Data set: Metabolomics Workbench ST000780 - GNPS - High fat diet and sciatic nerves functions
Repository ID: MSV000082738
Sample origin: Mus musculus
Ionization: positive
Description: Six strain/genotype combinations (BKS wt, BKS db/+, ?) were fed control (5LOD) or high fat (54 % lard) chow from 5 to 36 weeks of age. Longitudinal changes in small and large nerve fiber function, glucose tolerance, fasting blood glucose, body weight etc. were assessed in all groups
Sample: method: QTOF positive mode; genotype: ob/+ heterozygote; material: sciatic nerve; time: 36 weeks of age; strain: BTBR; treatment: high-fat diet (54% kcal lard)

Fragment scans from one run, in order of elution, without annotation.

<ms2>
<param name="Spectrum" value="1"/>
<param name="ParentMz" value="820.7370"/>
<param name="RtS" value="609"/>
<peak_mz>237.221 239.237 263.237 521.451 523.467 547.466 549.482 551.020 575.497 577.513 603.531 803.707 818.106 820.729</peak_mz>
<int>71 39 55 723 545 884 1000 67 872 271 262 175 63 393</int>
</ms2>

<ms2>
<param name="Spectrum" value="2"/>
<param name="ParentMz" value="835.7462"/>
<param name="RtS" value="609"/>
<peak_mz>59.063 521.448 523.466 537.474 538.483 547.463 549.478 561.477 562.496 575.492 576.492 577.513 603.532 835.741</peak_mz>
<int>77 71 71 18 17 97 102 17 17 108 18 42 40 1000</int>
</ms2>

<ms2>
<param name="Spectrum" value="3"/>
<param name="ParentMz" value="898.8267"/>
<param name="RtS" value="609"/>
<peak_mz>263.237 575.498 576.506 577.509 597.486 598.490 599.499 600.505 601.511 602.521 603.526 863.738 881.749 895.885</peak_mz>
<int>33 31 50 47 88 278 626 705 1000 290 341 86 788 42</int>
</ms2>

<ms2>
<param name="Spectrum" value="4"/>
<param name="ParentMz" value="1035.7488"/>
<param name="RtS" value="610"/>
<peak_mz>116.968 195.037 264.268 265.278 547.476 549.488 616.632 848.741 848.768 877.732 1032.586 1032.881 1032.933 1035.762</peak_mz>
<int>41 1000 48 64 38 61 65 38 43 87 42 74 97 720</int>
</ms2>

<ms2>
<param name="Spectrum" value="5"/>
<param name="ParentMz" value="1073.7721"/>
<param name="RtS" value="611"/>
<peak_mz>116.968 195.036 632.634 878.722 879.724 1032.910 1032.949 1070.493 1073.770</peak_mz>
<int>43 1000 31 52 47 37 37 34 889</int>
</ms2>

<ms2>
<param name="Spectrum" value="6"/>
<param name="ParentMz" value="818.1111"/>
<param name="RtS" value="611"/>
<peak_mz>86.098 124.998 184.074 185.081 545.478 547.480 547.490 551.510 573.481 573.504 577.538 633.568</peak_mz>
<int>23 46 1000 134 58 38 86 58 30 20 79 62</int>
</ms2>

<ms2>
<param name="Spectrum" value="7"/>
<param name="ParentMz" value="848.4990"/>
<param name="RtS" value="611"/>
<peak_mz>547.470 548.474 549.481 550.489 551.492 573.486 574.490 575.495 576.504 577.508 601.517 602.521 603.524 831.733</peak_mz>
<int>198 522 609 683 519 234 667 813 1000 786 81 286 290 211</int>
</ms2>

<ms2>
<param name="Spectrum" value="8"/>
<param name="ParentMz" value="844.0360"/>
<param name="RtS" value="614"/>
<peak_mz>86.099 184.073 544.554 547.458 561.537 573.478 577.519 599.498 646.609 659.571 659.604 808.653 825.707 825.779</peak_mz>
<int>36 1000 40 30 41 31 41 42 33 33 127 37 148 37</int>
</ms2>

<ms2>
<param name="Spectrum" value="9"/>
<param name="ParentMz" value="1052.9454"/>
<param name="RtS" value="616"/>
<peak_mz>116.968 184.073 195.036 196.040 197.042 606.622 624.628 634.647 652.659 795.684 796.698 858.700 1034.928 1052.935</peak_mz>
<int>28 20 423 123 38 46 114 191 455 37 57 16 120 1000</int>
</ms2>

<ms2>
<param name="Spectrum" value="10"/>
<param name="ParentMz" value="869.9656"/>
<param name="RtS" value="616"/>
<peak_mz>184.067 184.080 543.472 573.482 574.480 575.513 599.494 684.566 855.695</peak_mz>
<int>388 83 381 293 196 490 1000 214 239</int>
</ms2>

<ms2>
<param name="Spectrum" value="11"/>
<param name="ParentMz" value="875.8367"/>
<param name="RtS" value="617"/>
<peak_mz>573.484 574.489 575.494 576.502 577.508 578.512 579.524 599.496 600.505 601.509 602.515 603.524 604.527 858.751</peak_mz>
<int>90 272 615 871 1000 796 103 87 252 584 629 432 367 634</int>
</ms2>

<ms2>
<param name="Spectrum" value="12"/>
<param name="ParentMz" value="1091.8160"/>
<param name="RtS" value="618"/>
<peak_mz>195.036 211.029 237.082 264.268 265.273 575.557 629.643 646.651 647.645 647.677 899.790 903.732 905.730 1073.945</peak_mz>
<int>128 22 487 60 51 22 55 46 89 23 39 60 23 1000</int>
</ms2>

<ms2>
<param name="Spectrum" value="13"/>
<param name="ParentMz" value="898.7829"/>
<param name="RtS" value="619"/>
<peak_mz>261.222 263.237 265.252 337.273 339.289 575.500 599.497 601.512 602.550 603.527 863.743 881.749 895.899 898.775</peak_mz>
<int>86 128 66 86 108 67 1000 977 63 324 203 981 90 566</int>
</ms2>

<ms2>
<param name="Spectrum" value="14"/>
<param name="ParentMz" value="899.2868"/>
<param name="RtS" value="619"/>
<peak_mz>261.221 263.237 265.253 337.274 339.290 599.499 600.506 601.514 602.521 603.531 604.538 863.744 881.755 882.759</peak_mz>
<int>27 53 30 31 41 873 270 1000 313 219 56 44 327 194</int>
</ms2>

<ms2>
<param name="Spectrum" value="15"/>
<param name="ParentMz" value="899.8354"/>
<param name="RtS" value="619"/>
<peak_mz>261.222 263.238 337.274 339.290 598.488 599.499 600.502 601.514 602.517 603.535 604.533 864.749 882.755 896.900</peak_mz>
<int>58 98 56 73 51 699 911 780 937 265 373 188 1000 82</int>
</ms2>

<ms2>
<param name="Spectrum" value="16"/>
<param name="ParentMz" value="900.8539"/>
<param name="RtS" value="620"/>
<peak_mz>263.237 264.241 339.289 599.502 600.504 601.509 602.519 603.523 604.538 605.539 865.753 882.755 883.761 897.896</peak_mz>
<int>61 45 48 392 837 1000 964 975 240 250 133 46 952 58</int>
</ms2>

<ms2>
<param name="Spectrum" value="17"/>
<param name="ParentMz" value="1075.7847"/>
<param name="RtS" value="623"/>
<peak_mz>116.968 134.979 195.036 217.017 244.127 629.644 853.718 874.758 879.740 880.736 881.741 1072.306 1072.345 1075.784</peak_mz>
<int>39 10 1000 11 13 17 13 24 29 52 391 13 19 991</int>
</ms2>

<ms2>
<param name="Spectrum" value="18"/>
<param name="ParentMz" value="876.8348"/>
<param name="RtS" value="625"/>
<peak_mz>265.252 575.501 576.503 577.507 578.519 579.522 601.517 602.520 603.523 604.536 605.538 841.748 859.762 873.975</peak_mz>
<int>40 464 946 1000 595 592 247 678 798 444 506 49 316 61</int>
</ms2>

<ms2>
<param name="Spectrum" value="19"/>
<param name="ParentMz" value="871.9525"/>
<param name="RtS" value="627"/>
<peak_mz>184.074 185.076 572.463 573.483 574.484 575.497 577.512 599.506 599.525 600.503 601.513 813.685 854.643 854.748</peak_mz>
<int>1000 180 70 110 264 88 88 90 126 693 108 189 86 269</int>
</ms2>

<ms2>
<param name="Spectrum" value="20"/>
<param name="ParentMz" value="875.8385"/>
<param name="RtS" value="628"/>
<peak_mz>263.237 265.253 574.490 575.499 576.502 577.515 578.518 601.515 602.518 603.534 604.534 840.748 858.759 872.978</peak_mz>
<int>77 49 66 785 1000 634 810 702 967 290 507 73 431 79</int>
</ms2>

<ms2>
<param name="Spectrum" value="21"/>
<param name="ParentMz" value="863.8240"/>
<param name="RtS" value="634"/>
<peak_mz>563.502 564.505 565.517 566.521 575.501 576.505 577.517 578.520 589.518 590.521 591.535 592.536 603.533 604.537</peak_mz>
<int>547 995 211 361 282 568 308 604 515 1000 94 204 149 314</int>
</ms2>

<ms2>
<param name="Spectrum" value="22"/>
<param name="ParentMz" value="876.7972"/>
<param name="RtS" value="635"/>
<peak_mz>265.252 575.500 577.512 578.527 578.887 579.091 579.278 579.458 603.528 605.141 605.539 859.769 873.985 876.791</peak_mz>
<int>88 122 1000 87 59 101 75 66 981 51 137 188 62 463</int>
</ms2>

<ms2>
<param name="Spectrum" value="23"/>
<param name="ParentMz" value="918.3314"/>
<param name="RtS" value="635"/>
<peak_mz>59.063 575.504 589.516 591.529 601.516 603.532 612.896 613.887 615.537 617.546 618.548 619.554 620.555 900.820</peak_mz>
<int>1000 118 602 587 532 542 95 927 223 271 200 143 128 92</int>
</ms2>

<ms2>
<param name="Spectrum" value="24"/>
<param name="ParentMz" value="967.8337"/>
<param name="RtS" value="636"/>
<peak_mz>58.077 59.062 59.072 87.085 108.078 116.109 134.077 882.741 882.765 882.780 885.801 907.692 931.734 967.846</peak_mz>
<int>10 34 30 12 7 58 8 190 33 48 10 30 30 1000</int>
</ms2>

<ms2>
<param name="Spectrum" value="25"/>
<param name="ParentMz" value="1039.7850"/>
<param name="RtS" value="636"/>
<peak_mz>116.968 195.036 603.519 845.659 845.706 855.740 877.809 881.706 881.743 881.794 1039.786</peak_mz>
<int>52 626 179 141 317 319 251 108 1000 180 977</int>
</ms2>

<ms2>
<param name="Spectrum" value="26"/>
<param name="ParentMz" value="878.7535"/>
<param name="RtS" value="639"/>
<peak_mz>575.502 576.505 577.516 578.520 579.522 580.536 581.539 603.533 604.536 605.539 606.553 607.554 861.779 875.982</peak_mz>
<int>35 115 523 1000 964 68 70 250 738 804 36 47 100 42</int>
</ms2>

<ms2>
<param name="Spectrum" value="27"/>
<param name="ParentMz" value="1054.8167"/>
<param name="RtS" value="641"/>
<peak_mz>116.968 134.978 195.036 196.039 1054.804</peak_mz>
<int>54 10 1000 117 876</int>
</ms2>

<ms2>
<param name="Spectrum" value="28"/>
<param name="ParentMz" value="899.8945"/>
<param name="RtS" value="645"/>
<peak_mz>575.500 577.516 589.518 591.528 593.541 599.501 600.503 601.516 602.519 603.531 604.538 605.547 617.547 882.761</peak_mz>
<int>32 81 63 143 39 325 687 513 1000 214 57 59 151 437</int>
</ms2>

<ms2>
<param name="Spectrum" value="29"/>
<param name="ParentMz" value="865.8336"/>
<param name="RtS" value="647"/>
<peak_mz>552.504 563.502 564.504 565.518 566.520 577.517 578.520 580.533 591.532 592.536 594.549 605.544 606.551 848.773</peak_mz>
<int>50 84 162 420 710 471 866 65 501 1000 34 36 92 36</int>
</ms2>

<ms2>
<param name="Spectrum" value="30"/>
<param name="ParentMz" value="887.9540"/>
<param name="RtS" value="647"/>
<peak_mz>566.523 578.522 587.533 588.540 589.552 590.555 591.531 592.537 601.517 602.521 603.523 604.540 605.546 870.797</peak_mz>
<int>55 62 445 842 509 1000 52 51 123 252 63 63 71 414</int>
</ms2>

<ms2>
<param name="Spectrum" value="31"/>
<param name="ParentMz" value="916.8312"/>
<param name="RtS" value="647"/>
<peak_mz>265.253 339.290 589.516 591.532 601.516 603.530 615.534 617.545 619.562 629.548 631.565 899.802 913.888 916.823</peak_mz>
<int>44 32 116 44 458 728 160 1000 462 88 76 219 44 698</int>
</ms2>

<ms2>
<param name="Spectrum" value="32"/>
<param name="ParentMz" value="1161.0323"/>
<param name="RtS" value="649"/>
<peak_mz>264.268 351.362 495.401 513.414 612.607 614.617 630.614 632.631 648.625 1143.019 1161.029</peak_mz>
<int>29 11 11 23 34 11 115 20 20 715 1000</int>
</ms2>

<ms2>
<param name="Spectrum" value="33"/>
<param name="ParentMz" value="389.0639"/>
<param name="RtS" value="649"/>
<peak_mz>116.969 134.979 152.990 195.037 329.008 371.056 389.066</peak_mz>
<int>293 42 20 1000 15 192 60</int>
</ms2>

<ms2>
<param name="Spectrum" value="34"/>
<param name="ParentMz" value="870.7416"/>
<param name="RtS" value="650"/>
<peak_mz>184.073 263.241 563.554 571.480 573.488 575.491 575.519 587.530 597.497 599.506 601.521 685.601 853.730 870.742</peak_mz>
<int>148 11 41 33 151 15 18 31 20 129 39 21 61 1000</int>
</ms2>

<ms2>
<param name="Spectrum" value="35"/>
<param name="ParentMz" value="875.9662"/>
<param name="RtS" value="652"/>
<peak_mz>551.494 575.502 576.504 577.516 578.517 579.528 601.515 602.519 603.531 604.536 689.648 690.645 858.761 872.952</peak_mz>
<int>42 575 1000 340 701 49 347 792 134 299 40 480 188 25</int>
</ms2>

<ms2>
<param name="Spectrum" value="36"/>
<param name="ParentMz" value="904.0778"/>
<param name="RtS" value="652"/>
<peak_mz>265.253 339.288 577.517 601.515 602.519 603.532 604.535 605.547 606.552 607.563 631.563 886.791 887.801</peak_mz>
<int>36 15 49 49 98 928 700 1000 83 21 48 47 22</int>
</ms2>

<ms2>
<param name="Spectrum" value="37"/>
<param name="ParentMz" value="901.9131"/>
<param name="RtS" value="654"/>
<peak_mz>184.074 263.236 265.253 339.290 579.530 599.503 600.509 601.518 602.521 603.532 604.536 866.772 884.770 898.898</peak_mz>
<int>28 13 14 15 57 15 21 515 1000 260 473 15 201 13</int>
</ms2>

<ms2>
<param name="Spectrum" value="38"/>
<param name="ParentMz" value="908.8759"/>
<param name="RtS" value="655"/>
<peak_mz>59.063 579.525 580.525 603.535 604.536 605.542 606.546 607.552 608.558 609.563 610.566 634.575 635.578 891.816</peak_mz>
<int>36 27 39 31 179 499 817 1000 894 605 35 51 30 50</int>
</ms2>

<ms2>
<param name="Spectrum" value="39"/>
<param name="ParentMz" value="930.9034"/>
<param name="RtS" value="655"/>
<peak_mz>265.253 339.290 575.502 601.516 603.530 605.546 629.547 631.561 633.210 633.578 657.580 895.808 913.819 927.861</peak_mz>
<int>60 39 78 343 845 222 416 1000 37 442 77 38 311 57</int>
</ms2>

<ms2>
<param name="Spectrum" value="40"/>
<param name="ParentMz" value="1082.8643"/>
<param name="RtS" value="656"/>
<peak_mz>116.968 195.036 196.039</peak_mz>
<int>53 1000 104</int>
</ms2>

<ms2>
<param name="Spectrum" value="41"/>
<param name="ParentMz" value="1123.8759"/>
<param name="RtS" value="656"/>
<peak_mz>116.967 195.037 211.029 237.083 883.766 929.750 929.780 1123.867</peak_mz>
<int>16 156 11 1000 20 10 23 116</int>
</ms2>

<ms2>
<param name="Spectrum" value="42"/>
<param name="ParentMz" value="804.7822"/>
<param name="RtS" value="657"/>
<peak_mz>184.078 229.215 505.496 507.511 531.513 533.529 559.540 561.559 689.641 787.615 787.736 787.762 787.828 804.777</peak_mz>
<int>21 17 177 390 190 615 180 36 604 40 40 34 13 1000</int>
</ms2>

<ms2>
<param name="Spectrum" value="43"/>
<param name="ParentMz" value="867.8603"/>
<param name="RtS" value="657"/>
<peak_mz>253.253 254.256 327.290 552.503 565.518 566.521 577.675 578.677 579.530 580.533 582.112 593.547 594.552 865.031</peak_mz>
<int>37 18 13 11 14 28 14 31 790 1000 22 20 42 33</int>
</ms2>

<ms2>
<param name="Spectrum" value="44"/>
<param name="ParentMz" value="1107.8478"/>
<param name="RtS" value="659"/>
<peak_mz>116.969 134.977 195.036 259.067 871.781 913.800 1107.843</peak_mz>
<int>52 10 984 14 26 18 1000</int>
</ms2>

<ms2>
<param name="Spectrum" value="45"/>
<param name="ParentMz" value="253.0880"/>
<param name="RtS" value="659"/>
<peak_mz>59.064 88.938 114.952 116.969 134.979 150.955 152.990 193.003 195.037 253.091</peak_mz>
<int>478 27 32 804 67 11 29 18 1000 104</int>
</ms2>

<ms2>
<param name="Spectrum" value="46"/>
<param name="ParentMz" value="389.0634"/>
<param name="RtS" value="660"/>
<peak_mz>116.969 134.979 152.990 195.037 329.009 371.056 389.065</peak_mz>
<int>295 46 19 1000 13 192 72</int>
</ms2>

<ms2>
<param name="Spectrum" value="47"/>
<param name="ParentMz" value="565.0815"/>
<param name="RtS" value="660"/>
<peak_mz>116.969 195.036 268.950 295.005 310.997 329.007 353.045 371.055 565.081</peak_mz>
<int>30 277 37 13 51 137 34 1000 74</int>
</ms2>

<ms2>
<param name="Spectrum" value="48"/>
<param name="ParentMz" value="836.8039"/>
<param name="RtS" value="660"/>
<peak_mz>535.508 537.522 549.486 551.503 563.537 565.555 577.518 591.571 819.777 836.800</peak_mz>
<int>23 953 25 51 1000 96 276 46 171 259</int>
</ms2>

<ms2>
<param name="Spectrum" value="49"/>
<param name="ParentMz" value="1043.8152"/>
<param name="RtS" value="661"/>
<peak_mz>116.968 195.036 265.255 577.519 603.536 604.536 605.547 607.571 631.567 909.797 961.835 983.738 983.781 1043.818</peak_mz>
<int>61 1000 29 42 236 60 248 50 49 30 42 27 45 831</int>
</ms2>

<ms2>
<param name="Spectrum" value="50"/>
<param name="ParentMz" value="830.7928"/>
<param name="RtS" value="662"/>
<peak_mz>184.073 237.222 531.515 533.528 535.541 557.526 559.542 561.555 650.643 689.647 715.656 812.668 813.766 830.792</peak_mz>
<int>33 11 77 524 182 132 341 32 23 73 11 15 108 1000</int>
</ms2>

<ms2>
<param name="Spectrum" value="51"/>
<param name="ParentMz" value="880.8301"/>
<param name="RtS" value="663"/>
<peak_mz>239.238 267.269 535.544 551.502 577.682 578.519 579.531 580.537 581.534 593.549 606.552 607.562 878.010 880.824</peak_mz>
<int>16 25 43 81 20 20 1000 21 16 38 18 755 29 635</int>
</ms2>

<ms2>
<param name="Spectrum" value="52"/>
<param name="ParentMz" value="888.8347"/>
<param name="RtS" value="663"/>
<peak_mz>561.524 563.537 573.487 575.503 587.538 589.553 591.569 601.518 603.534 615.569 617.585 643.601 871.808 888.828</peak_mz>
<int>30 39 30 29 58 1000 788 135 143 85 149 33 245 470</int>
</ms2>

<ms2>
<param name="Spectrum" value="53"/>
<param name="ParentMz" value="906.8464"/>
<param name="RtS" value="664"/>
<peak_mz>265.253 267.268 577.517 579.533 603.612 605.546 606.581 606.953 607.161 607.560 633.578 889.817 903.938 906.840</peak_mz>
<int>31 36 295 123 38 1000 77 40 83 605 352 58 49 519</int>
</ms2>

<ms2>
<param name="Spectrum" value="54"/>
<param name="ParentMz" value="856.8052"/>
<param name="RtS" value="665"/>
<peak_mz>263.234 533.533 535.540 543.487 557.527 559.542 561.559 585.557 599.495 761.490 791.561 821.785 839.777 856.803</peak_mz>
<int>14 13 7 11 102 632 132 8 8 7 7 7 143 1000</int>
</ms2>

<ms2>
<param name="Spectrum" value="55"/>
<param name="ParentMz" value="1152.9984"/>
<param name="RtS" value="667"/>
<peak_mz>237.083 573.486 575.504 599.501 601.516 603.533 853.720 855.739 879.737 881.756 985.746 1057.751 1135.981 1153.005</peak_mz>
<int>77 59 66 91 109 42 277 178 233 102 34 35 40 1000</int>
</ms2>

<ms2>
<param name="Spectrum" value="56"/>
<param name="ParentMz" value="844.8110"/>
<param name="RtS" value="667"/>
<peak_mz>184.073 545.525 547.471 547.544 549.562 571.544 573.486 573.560 575.577 599.499 659.601 827.720 827.783 844.805</peak_mz>
<int>393 136 152 744 126 103 310 411 51 44 76 60 119 1000</int>
</ms2>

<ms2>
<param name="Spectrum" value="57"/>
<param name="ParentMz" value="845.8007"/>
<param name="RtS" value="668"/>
<peak_mz>184.073 547.544 548.475 548.548 549.553 550.563 572.545 573.483 573.558 574.494 574.562 828.690 828.788 845.805</peak_mz>
<int>217 206 85 367 64 60 54 54 94 110 192 60 88 1000</int>
</ms2>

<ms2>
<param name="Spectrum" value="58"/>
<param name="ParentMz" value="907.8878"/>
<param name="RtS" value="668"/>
<peak_mz>265.253 577.519 578.522 579.534 580.536 604.609 605.548 606.552 607.565 608.567 633.582 634.585 890.825 904.938</peak_mz>
<int>18 105 171 22 39 17 728 1000 434 670 95 221 40 39</int>
</ms2>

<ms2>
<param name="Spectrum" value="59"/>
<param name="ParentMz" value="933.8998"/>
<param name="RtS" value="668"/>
<peak_mz>576.505 578.521 603.533 604.536 605.548 606.552 631.565 632.567 633.580 634.581 636.601 659.596 660.600 916.836</peak_mz>
<int>68 95 372 607 305 501 305 565 647 1000 127 68 169 105</int>
</ms2>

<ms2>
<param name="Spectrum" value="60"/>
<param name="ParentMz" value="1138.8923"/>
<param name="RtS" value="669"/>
<peak_mz>164.011 195.036 196.040 253.090 339.289 414.273 459.246 502.290 601.518 751.538 752.555 856.712 937.816 997.890</peak_mz>
<int>17 71 23 21 19 23 113 1000 14 16 709 17 27 18</int>
</ms2>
